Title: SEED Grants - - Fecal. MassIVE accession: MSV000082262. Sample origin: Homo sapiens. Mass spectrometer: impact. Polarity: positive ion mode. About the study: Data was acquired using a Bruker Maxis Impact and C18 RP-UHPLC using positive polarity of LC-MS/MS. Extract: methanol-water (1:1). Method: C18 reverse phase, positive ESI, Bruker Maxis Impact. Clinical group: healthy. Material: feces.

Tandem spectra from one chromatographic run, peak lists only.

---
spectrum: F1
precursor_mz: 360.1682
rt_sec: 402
m_z: [77.0360, 95.0460, 105.0301, 106.0337, 160.9866, 163.0704, 164.0736, 178.9959, 197.0058, 215.0162]
i: [1.6, 2.6, 100.0, 6.9, 3.2, 91.4, 8.4, 6.6, 11.6, 16.9]

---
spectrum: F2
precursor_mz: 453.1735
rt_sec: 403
m_z: [105.0297, 114.0634, 163.0710, 215.0152, 267.0466, 282.1677, 285.0565, 331.1418, 332.1435, 453.1730]
i: [9.0, 3.9, 5.7, 3.8, 2.4, 2.3, 4.3, 27.0, 3.6, 100.0]

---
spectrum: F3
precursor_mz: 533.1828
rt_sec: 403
m_z: [105.0300, 163.0704, 215.0158, 301.1001, 362.1164, 381.0887, 399.0986, 503.1211, 504.1242, 521.1301]
i: [98.2, 100.0, 13.1, 30.5, 82.7, 15.4, 46.9, 91.1, 27.9, 30.8]

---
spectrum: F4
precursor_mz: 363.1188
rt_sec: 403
m_z: [95.0457, 105.0301, 106.0335, 160.9863, 163.0703, 164.0737, 178.9962, 197.0060, 215.0160, 243.0917]
i: [4.0, 100.0, 14.7, 4.9, 45.8, 14.6, 10.9, 20.4, 29.7, 7.0]

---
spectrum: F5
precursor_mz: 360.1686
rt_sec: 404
m_z: [77.0361, 95.0454, 105.0300, 106.0334, 160.9858, 163.0703, 164.0735, 178.9966, 197.0060, 215.0160]
i: [1.7, 2.5, 100.0, 7.1, 2.8, 91.7, 8.5, 6.7, 11.4, 17.3]

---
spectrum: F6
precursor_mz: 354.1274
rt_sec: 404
m_z: [95.0463, 105.0301, 106.0338, 163.0702, 164.0730, 181.0274, 199.0389, 303.0621, 325.0859, 343.0917]
i: [2.6, 100.0, 7.8, 30.1, 3.3, 3.2, 10.4, 4.7, 2.5, 3.0]

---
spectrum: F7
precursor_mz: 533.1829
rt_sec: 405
m_z: [105.0299, 163.0703, 301.0997, 362.1162, 381.0885, 399.0983, 400.1018, 503.1206, 504.1242, 521.1302]
i: [89.3, 100.0, 31.7, 85.1, 17.1, 55.1, 12.9, 97.3, 30.2, 30.9]

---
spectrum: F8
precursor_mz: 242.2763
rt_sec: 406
m_z: [95.0465, 105.0297, 106.0346, 160.9850, 178.9959, 197.0059, 198.0070, 215.0152, 216.0203, 233.0238]
i: [12.6, 89.7, 12.8, 20.3, 41.8, 74.4, 7.4, 100.0, 9.7, 8.0]

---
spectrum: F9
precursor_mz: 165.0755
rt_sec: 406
m_z: [77.0361, 78.0393, 95.0458, 96.0494, 105.0315, 106.0343, 107.0356, 163.0696]
i: [23.3, 2.0, 30.0, 2.7, 100.0, 13.2, 1.2, 1.2]

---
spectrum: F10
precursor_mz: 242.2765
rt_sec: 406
m_z: [95.0465, 105.0302, 106.0329, 160.9856, 163.0675, 178.9958, 197.0063, 215.0162, 216.0198, 242.2760]
i: [7.0, 82.9, 9.2, 17.3, 4.6, 33.0, 68.3, 100.0, 8.1, 7.4]

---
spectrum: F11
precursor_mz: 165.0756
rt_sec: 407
m_z: [77.0361, 78.0399, 95.0457, 96.0486, 105.0315, 106.0345, 163.0710]
i: [20.4, 2.1, 31.6, 2.6, 100.0, 11.2, 1.4]

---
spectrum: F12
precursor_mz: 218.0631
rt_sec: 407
m_z: [77.0368, 95.0452, 105.0309, 116.9967, 160.9837, 178.9958, 193.0306, 197.0056, 215.0163, 216.0177]
i: [9.2, 13.6, 83.9, 5.7, 11.5, 32.7, 4.8, 64.0, 100.0, 4.6]

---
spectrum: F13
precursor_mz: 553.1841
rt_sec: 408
m_z: [105.0295, 106.0466, 163.0699, 333.0837, 334.0880, 431.1515, 432.1520, 551.3034, 551.6411, 553.1854]
i: [5.2, 3.4, 5.9, 28.3, 4.4, 18.7, 3.7, 10.1, 5.9, 100.0]

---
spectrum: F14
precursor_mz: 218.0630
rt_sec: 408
m_z: [77.0355, 95.0463, 105.0305, 116.9966, 150.9813, 160.9861, 178.9969, 197.0051, 202.0115, 215.0157]
i: [17.2, 16.3, 90.6, 4.2, 4.9, 17.8, 39.3, 69.2, 4.6, 100.0]

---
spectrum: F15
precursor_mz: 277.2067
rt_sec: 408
m_z: [81.0667, 95.0839, 105.0286, 160.9851, 178.9949, 197.0063, 198.0103, 215.0160, 255.1165, 273.1283]
i: [11.5, 9.0, 13.5, 23.6, 37.6, 87.8, 8.5, 100.0, 8.7, 16.9]

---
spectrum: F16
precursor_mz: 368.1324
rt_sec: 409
m_z: [105.0304, 106.0336, 163.0709, 197.0047, 215.0170, 243.0919, 244.0952, 365.1234, 366.1275, 368.1339]
i: [10.3, 2.1, 5.0, 1.2, 2.2, 4.8, 6.2, 23.5, 100.0, 2.6]

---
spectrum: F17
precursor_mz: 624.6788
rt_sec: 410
m_z: [89.0565, 133.0812, 177.1068, 407.1906, 451.2156, 539.9874, 622.0063, 622.6727, 623.0085, 624.6786]
i: [5.7, 10.6, 5.9, 5.7, 6.3, 10.9, 100.0, 23.1, 40.9, 97.2]

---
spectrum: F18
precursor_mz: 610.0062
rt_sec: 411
m_z: [89.0566, 133.0815, 144.0726, 177.1064, 247.1971, 451.2140, 606.4076, 607.9980, 608.3335, 610.0038]
i: [5.5, 9.9, 4.9, 6.8, 5.2, 5.3, 5.2, 27.5, 22.1, 100.0]

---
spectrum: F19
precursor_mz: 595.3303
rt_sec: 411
m_z: [89.0562, 133.0815, 144.0728, 177.1071, 247.1983, 407.1898, 451.2151, 593.3237, 593.6578, 595.3295]
i: [5.3, 8.6, 4.3, 4.9, 4.7, 4.8, 6.0, 28.0, 23.9, 100.0]

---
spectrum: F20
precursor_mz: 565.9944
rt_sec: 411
m_z: [89.0591, 133.0847, 144.0765, 177.1106, 247.2045, 407.2011, 451.2261, 563.9882, 564.3226, 565.9936]
i: [6.1, 8.7, 5.5, 5.9, 5.8, 6.3, 7.3, 44.4, 35.9, 100.0]

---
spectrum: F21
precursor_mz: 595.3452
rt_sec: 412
m_z: [89.0591, 133.0849, 144.0770, 177.1117, 247.2046, 407.2005, 451.2279, 593.3387, 593.6733, 595.3456]
i: [5.3, 8.9, 4.7, 4.9, 5.2, 4.7, 5.1, 27.5, 24.8, 100.0]

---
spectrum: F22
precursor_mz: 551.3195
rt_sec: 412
m_z: [89.0589, 121.0637, 133.0850, 177.1111, 247.2043, 407.2008, 451.2277, 549.3138, 549.6472, 551.3190]
i: [7.2, 5.1, 10.1, 6.2, 6.7, 6.0, 6.8, 51.8, 43.7, 100.0]

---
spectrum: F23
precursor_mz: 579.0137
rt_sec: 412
m_z: [89.0591, 121.0634, 133.0850, 144.0767, 166.0896, 177.1113, 247.2049, 407.2007, 451.2259, 495.2531]
i: [61.5, 33.6, 100.0, 47.7, 35.5, 68.8, 59.9, 53.6, 64.0, 50.6]

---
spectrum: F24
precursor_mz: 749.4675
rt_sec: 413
m_z: [133.0893, 144.0813, 166.0951, 177.1173, 247.2125, 291.2404, 746.4590, 746.9633, 747.4683, 749.4673]
i: [4.3, 2.6, 2.4, 2.7, 3.5, 2.8, 4.8, 4.4, 2.4, 100.0]

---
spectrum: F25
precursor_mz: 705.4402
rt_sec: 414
m_z: [133.0895, 144.0815, 177.1171, 247.2125, 291.2400, 365.1455, 702.4308, 702.9355, 703.4377, 705.4405]
i: [4.2, 2.2, 2.8, 2.9, 2.3, 4.3, 5.4, 4.3, 2.3, 100.0]

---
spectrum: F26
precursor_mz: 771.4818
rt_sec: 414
m_z: [89.0619, 133.0893, 144.0810, 177.1172, 247.2125, 291.2401, 768.4727, 768.9823, 769.4930, 771.4811]
i: [2.9, 5.3, 3.3, 3.1, 3.5, 3.2, 4.4, 4.6, 2.8, 100.0]

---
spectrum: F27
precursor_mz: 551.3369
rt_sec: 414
m_z: [89.0618, 121.0676, 133.0893, 177.1169, 247.2129, 407.2144, 451.2430, 549.3308, 549.6653, 551.3381]
i: [7.3, 5.5, 12.0, 7.8, 6.3, 6.4, 7.2, 61.3, 48.9, 100.0]

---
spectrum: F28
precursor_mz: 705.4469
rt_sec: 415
m_z: [89.0625, 133.0905, 144.0825, 177.1183, 247.2146, 291.2422, 702.4374, 702.9405, 703.4441, 705.4470]
i: [2.5, 3.7, 2.1, 2.3, 3.0, 2.2, 5.5, 4.2, 2.1, 100.0]

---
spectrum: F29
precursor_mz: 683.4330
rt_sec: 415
m_z: [89.0626, 133.0907, 144.0825, 177.1186, 247.2148, 291.2426, 680.4241, 680.9243, 681.4278, 683.4330]
i: [2.1, 3.9, 1.9, 1.9, 2.8, 2.0, 6.2, 4.5, 2.5, 100.0]

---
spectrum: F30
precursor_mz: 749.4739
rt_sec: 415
m_z: [133.0907, 144.0825, 177.1184, 247.2143, 291.2422, 451.2448, 746.4651, 746.9697, 747.4777, 749.4741]
i: [4.4, 2.6, 2.5, 3.4, 2.8, 2.2, 4.3, 4.2, 2.2, 100.0]
